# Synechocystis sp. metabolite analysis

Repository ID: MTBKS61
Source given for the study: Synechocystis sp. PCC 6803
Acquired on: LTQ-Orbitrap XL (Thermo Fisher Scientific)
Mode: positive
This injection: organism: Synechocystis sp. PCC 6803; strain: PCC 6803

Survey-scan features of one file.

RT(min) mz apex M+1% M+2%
15.70 298.101 1.5e5 - -
15.70 591.116 1.1e5 - -
15.70 320.083 8.0e4 - -
15.70 352.876 6.0e4 - -
15.70 342.065 5.7e4 - -
15.70 295.942 5.6e4 - -
15.70 526.849 5.5e4 - -
15.70 912.791 5.2e4 - -
15.70 613.097 5.1e4 - -
15.70 692.838 5.1e4 - -
15.70 844.804 4.9e4 - -
15.70 767.237 4.5e4 - -
15.70 585.108 4.5e4 - -
15.70 798.799 4.2e4 - -
15.70 908.371 3.8e4 - -
15.70 410.052 3.6e4 - -
15.70 896.800 3.6e4 - -
15.76 974.813 1.1e5 - -
15.76 662.824 5.0e4 - -
15.76 730.811 5.0e4 - -
15.76 1110.666 4.5e4 - -
15.76 284.889 4.4e4 - -
15.76 901.387 4.2e4 - -
15.76 1070.749 3.5e4 - -
15.82 866.390 9.8e4 - -
15.82 277.046 9.3e4 - -
15.82 205.082 8.9e4 - -
15.82 584.144 6.6e4 - -
15.82 699.250 5.9e4 - -
15.82 535.041 5.4e4 - -
15.82 968.873 5.0e4 - -
15.82 1002.761 5.0e4 - -
15.82 607.265 4.9e4 - -
15.82 881.887 4.9e4 - -
15.82 814.773 4.8e4 - -
15.82 934.378 4.7e4 98 -
15.82 488.851 3.7e4 - -
15.82 218.040 3.6e4 - -
15.88 174.076 1.9e5 - -
15.88 262.907 8.5e4 - -
